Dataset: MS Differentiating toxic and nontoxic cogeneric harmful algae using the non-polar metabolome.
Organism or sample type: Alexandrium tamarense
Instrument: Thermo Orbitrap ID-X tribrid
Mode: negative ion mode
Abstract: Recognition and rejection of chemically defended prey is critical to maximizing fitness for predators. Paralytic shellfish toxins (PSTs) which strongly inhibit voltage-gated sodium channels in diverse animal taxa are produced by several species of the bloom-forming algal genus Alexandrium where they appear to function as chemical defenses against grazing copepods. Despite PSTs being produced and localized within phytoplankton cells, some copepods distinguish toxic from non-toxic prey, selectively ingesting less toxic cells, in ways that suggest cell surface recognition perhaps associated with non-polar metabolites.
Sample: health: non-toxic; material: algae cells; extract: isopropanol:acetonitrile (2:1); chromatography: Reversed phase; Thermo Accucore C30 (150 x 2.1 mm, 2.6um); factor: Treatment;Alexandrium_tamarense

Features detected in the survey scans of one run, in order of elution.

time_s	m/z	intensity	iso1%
72	590.250	1.1e5	-
72	435.239	1.1e5	-
72	310.156	1.0e5	-
73	699.158	4.6e5	43
73	263.166	3.3e5	-
73	345.183	2.6e5	-
73	399.158	2.2e5	-
73	785.309	1.5e5	63
73	395.199	1.5e5	-
73	477.175	1.4e5	-
73	421.223	1.4e5	-
73	711.317	1.1e5	-
73	683.339	1.1e5	-
73	195.811	4.7e5	-
73	671.328	4.1e5	-
73	357.207	2.6e5	-
73	303.160	2.5e5	-
73	305.176	2.4e5	-
73	339.217	1.8e5	-
73	237.150	1.3e5	-
74	552.319	4.7e5	40
74	785.322	2.5e5	44
74	831.313	1.6e5	-
74	172.832	1.5e5	-
74	651.334	1.4e5	-
74	172.830	2.7e5	-
74	311.223	1.8e5	32
74	311.187	1.2e5	-
74	800.379	1.1e5	-
75	360.275	2.8e5	-
75	249.150	2.7e5	-
75	1081.718	2.1e5	-
75	313.239	2.0e5	-
75	937.484	1.8e5	49
75	1055.508	1.5e5	66
75	461.219	1.4e5	-
75	1053.492	1.4e5	-
75	969.489	1.8e5	57
75	392.161	1.7e5	32
76	1391.686	2.8e5	68
76	760.219	1.2e5	-
76	767.401	1.1e5	-
76	459.203	1.0e5	-
76	673.334	2.4e5	-
76	837.352	1.6e5	55
76	580.425	1.4e5	-
76	416.162	1.3e5	-
76	1130.725	1.1e5	-
76	787.376	1.1e5	-
76	612.430	1.0e5	-
77	787.325	3.4e5	53
77	359.222	2.7e5	-
77	975.530	1.4e5	53
77	1119.627	1.2e5	-
77	309.153	4.9e5	-
77	712.322	3.1e5	-
77	518.968	2.5e5	-
77	759.216	2.2e5	-
77	943.525	1.3e5	68
77	741.319	1.1e5	-
77	855.312	1.1e5	80
78	939.500	6.2e5	51
78	1347.696	3.5e5	76
78	799.376	2.5e5	-
78	551.255	2.2e5	-
78	585.346	1.5e5	-
79	239.068	1.5e5	-
79	300.152	1.5e5	-
79	849.308	1.4e5	61
79	776.267	1.3e5	-
79	1007.485	1.1e5	-
79	833.328	4.3e5	51
79	1070.703	1.8e5	-
79	736.340	1.8e5	-
79	365.197	1.7e5	-
79	1057.469	1.5e5	-
79	1383.673	1.4e5	66
79	327.254	1.1e5	-
79	345.129	1.1e5	-
79	687.393	1.0e5	-
80	787.337	6.4e5	52
80	1115.705	4.1e5	-
80	617.351	2.1e5	39
80	1120.631	1.1e5	-
80	293.140	1.0e5	-
80	775.431	4.2e5	37
80	723.360	2.7e5	-
80	711.327	2.1e5	-
80	509.276	2.1e5	-
80	1151.632	2.0e5	78
80	299.158	1.3e5	-
80	1201.606	1.3e5	-
80	893.454	1.0e5	-
81	367.191	2.0e5	34
81	311.202	1.6e5	-
81	988.527	1.4e5	-
81	727.320	1.3e5	-
81	391.168	1.3e5	-
81	529.250	1.2e5	-
81	1659.870	1.1e5	78
81	554.333	6.0e5	33
81	543.283	4.8e5	34
81	492.319	2.6e5	-
81	689.329	1.2e5	-
81	671.362	1.2e5	-
82	307.159	1.7e5	-
82	277.185	1.5e5	-
82	1183.628	1.5e5	60
82	699.195	1.1e5	-
82	1229.633	4.3e5	102
82	889.448	1.5e5	70
82	395.199	1.1e5	-
83	326.187	5.7e5	-
83	373.202	4.5e5	28
83	671.263	2.1e5	-
83	531.282	1.6e5	43
83	635.214	1.1e5	-
84	1067.571	4.5e5	27
84	829.387	2.6e5	42
84	899.477	2.4e5	-
84	493.227	2.0e5	-
84	381.224	1.0e5	-
84	1058.472	1.0e5	-
84	325.238	1.5e5	-
84	1013.455	1.5e5	72
84	413.182	1.3e5	-
84	645.312	1.3e5	-
84	894.403	1.1e5	-
84	1165.647	1.1e5	58
85	536.345	4.9e5	37
85	475.167	2.7e5	27
85	273.187	2.6e5	-
85	817.387	2.4e5	74
85	1037.536	2.2e5	67
85	627.211	1.9e5	-
85	685.239	1.8e5	-
85	463.271	1.5e5	-
85	591.140	1.4e5	-
85	277.145	1.4e5	-
85	275.169	1.4e5	-
85	1133.553	1.1e5	-
85	890.426	1.1e5	-
85	551.577	1.0e5	-
85	1081.718	2.9e5	64
85	365.269	2.3e5	37
85	610.286	1.6e5	-
85	479.266	1.5e5	-
85	646.346	1.5e5	-
85	652.297	1.5e5	30
85	529.259	1.2e5	-
85	855.402	1.1e5	-
85	912.432	1.0e5	-
86	1019.559	6.0e5	46
86	1127.724	5.8e5	85
86	253.093	2.4e5	-
86	667.264	2.1e5	-
86	355.191	1.8e5	-
86	613.957	1.4e5	-
86	803.495	1.4e5	-
86	909.449	1.3e5	-
86	833.452	1.1e5	-
86	824.451	1.0e5	-
86	1016.617	5.6e5	64
86	548.255	5.0e5	-
86	1055.536	3.0e5	72
86	857.418	3.0e5	48
86	637.322	2.6e5	-
86	893.454	1.9e5	-
86	390.232	1.4e5	-
86	480.268	1.3e5	-
86	1123.237	1.1e5	-
86	657.206	1.1e5	-
87	395.259	2.6e5	29
87	891.439	2.5e5	-
87	589.143	2.0e5	34
87	895.416	1.9e5	69
87	317.116	1.7e5	-
87	553.168	1.7e5	-
87	568.963	1.6e5	-
87	658.204	1.3e5	-
87	911.428	1.2e5	-
87	592.264	1.1e5	-
87	1071.502	1.0e5	-
87	819.457	5.7e5	53
87	558.327	2.2e5	39
87	477.323	1.8e5	45
87	697.251	1.2e5	-
87	789.446	1.2e5	-
87	625.323	1.1e5	-
87	1331.736	1.1e5	85
87	693.401	1.1e5	-
88	670.117	2.9e5	-
88	645.343	2.5e5	-
88	415.318	2.0e5	-
88	1037.497	1.8e5	-
88	321.174	1.7e5	-
88	683.163	1.3e5	39
88	511.282	1.3e5	-
88	957.519	1.2e5	-
89	1067.580	4.3e5	54
